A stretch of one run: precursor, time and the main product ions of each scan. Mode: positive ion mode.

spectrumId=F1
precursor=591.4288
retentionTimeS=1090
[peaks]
186.9905,"25" | 223.1782,"25" | 243.1488,"33" | 244.1497,"21" | 251.1307,"22" | 261.1691,"100" | 262.1369,"28" | 279.0906,"24" | 313.2492,"30" | 335.2545,"27"
540.5532,"22" | 550.0035,"35" | 554.9208,"36" | 566.5538,"25" | 566.8862,"29" | 568.6342,"30" | 569.4340,"43" | 570.1417,"21" | 570.7089,"24" | 571.8474,"29"
572.3848,"37" | 572.7524,"36" | 572.9777,"48" | 573.2552,"35" | 574.2231,"44" | 574.4331,"41" | 574.8939,"27" | 588.5552,"28"
$$$$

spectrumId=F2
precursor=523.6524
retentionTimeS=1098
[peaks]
151.1542,"32" | 279.8805,"31" | 310.0847,"31" | 326.8663,"30" | 421.0188,"38" | 436.2373,"43" | 442.0875,"35" | 443.9677,"47" | 444.9999,"49" | 457.9258,"36"
460.4714,"33" | 477.9085,"86" | 479.0412,"45" | 484.4813,"51" | 499.5953,"39" | 500.3185,"45" | 500.8804,"54" | 501.3961,"80" | 501.9761,"77" | 502.4020,"38"
502.8035,"88" | 503.7210,"46" | 504.0069,"44" | 504.2182,"55" | 505.5025,"42" | 506.1380,"100" | 507.7115,"42" | 518.8342,"35"
$$$$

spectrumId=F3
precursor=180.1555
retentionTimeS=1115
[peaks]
120.0272,"28" | 135.9872,"3" | 152.9702,"33" | 158.8816,"45" | 159.9335,"100" | 161.1145,"15" | 163.9490,"1"
$$$$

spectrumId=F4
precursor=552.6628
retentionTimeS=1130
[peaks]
237.9594,"12" | 244.9191,"12" | 361.8273,"100" | 362.8535,"27" | 423.0102,"18" | 453.2558,"13" | 455.1938,"45" | 472.4706,"10" | 472.7947,"12" | 483.0764,"10"
488.9108,"12" | 489.7616,"11" | 490.4708,"14" | 491.1475,"18" | 491.7841,"21" | 492.3444,"24" | 493.0872,"19" | 494.7334,"16" | 495.4099,"17" | 495.8737,"14"
519.8905,"12" | 523.2571,"20" | 523.6902,"13" | 525.2189,"12" | 530.8624,"11" | 534.7709,"11" | 547.6490,"11" | 550.3081,"15"
$$$$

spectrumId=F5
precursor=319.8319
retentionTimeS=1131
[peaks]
150.9669,"10" | 160.8988,"9" | 161.9868,"27" | 175.0220,"9" | 181.9767,"6" | 189.9674,"23" | 191.9797,"15" | 199.1468,"12" | 236.8115,"10" | 243.9904,"9"
273.8009,"9" | 274.6940,"10" | 287.0824,"14" | 288.0127,"16" | 289.0124,"15" | 290.0052,"75" | 290.8521,"6" | 291.1711,"12" | 293.0595,"12" | 293.8847,"6"
294.6937,"6" | 295.8488,"7" | 297.7788,"100" | 300.7828,"17" | 301.2177,"7" | 315.6636,"15" | 316.6854,"7" | 318.1391,"8"
$$$$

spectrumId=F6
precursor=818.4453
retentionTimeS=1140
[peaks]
470.8654,"40" | 579.8068,"35" | 603.0220,"35" | 649.8672,"58" | 656.8280,"68" | 689.5847,"53" | 709.5322,"45" | 710.7724,"33" | 713.4211,"81" | 719.6929,"52"
729.9407,"33" | 750.3656,"43" | 753.0070,"82" | 753.6783,"37" | 754.4362,"41" | 761.5847,"68" | 770.3993,"59" | 771.0601,"76" | 771.3466,"100" | 771.9276,"46"
772.2759,"39" | 772.6309,"52" | 786.1513,"54" | 791.5139,"38" | 798.5327,"90" | 802.4908,"41" | 812.3972,"39" | 815.3344,"34"
$$$$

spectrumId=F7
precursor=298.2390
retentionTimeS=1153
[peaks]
120.0703,"1" | 147.9058,"1" | 153.0066,"6" | 153.9997,"1" | 180.0083,"58" | 181.0403,"3" | 182.0924,"2" | 183.0327,"1" | 231.0417,"1" | 252.0714,"1"
262.0563,"1" | 278.9838,"3" | 280.0301,"100" | 281.0950,"9" | 294.8036,"1"
$$$$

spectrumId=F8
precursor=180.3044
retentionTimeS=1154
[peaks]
109.9177,"6" | 120.0446,"20" | 148.9906,"24" | 149.8659,"47" | 152.9277,"62" | 153.1210,"55" | 158.8944,"90" | 159.8297,"67" | 161.8579,"12" | 163.2099,"100"
$$$$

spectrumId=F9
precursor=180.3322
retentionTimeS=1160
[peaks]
119.9889,"18" | 137.0428,"5" | 147.8450,"27" | 148.0502,"41" | 150.9893,"12" | 152.9312,"100" | 153.1667,"9" | 158.8298,"9" | 160.8895,"47" | 166.0402,"4"
177.1783,"19"
$$$$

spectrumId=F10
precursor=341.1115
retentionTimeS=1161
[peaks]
121.1470,"14" | 137.0841,"11" | 138.8662,"9" | 142.9908,"11" | 159.0527,"15" | 206.9281,"14" | 211.2405,"27" | 247.2543,"24" | 248.1467,"7" | 250.2719,"8"
261.8343,"11" | 264.9590,"13" | 265.1635,"12" | 277.1901,"39" | 278.1466,"10" | 279.9905,"9" | 286.2715,"7" | 293.8024,"8" | 295.0762,"53" | 295.7076,"53"
299.1481,"15" | 305.9905,"10" | 321.1157,"13" | 322.0983,"100" | 322.3868,"9" | 329.8029,"12" | 336.6781,"10" | 341.1156,"15"
$$$$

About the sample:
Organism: Fungi
Instrument: amaZon X
Preparation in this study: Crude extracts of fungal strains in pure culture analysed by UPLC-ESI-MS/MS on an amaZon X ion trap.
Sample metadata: method: UPLC-ESI-MS/MS, amaZon X; material: crude extract of pure fungal culture; setting: root endosphere isolate
Project: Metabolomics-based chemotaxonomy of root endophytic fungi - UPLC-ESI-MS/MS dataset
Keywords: Endophytes, Fungi
MassIVE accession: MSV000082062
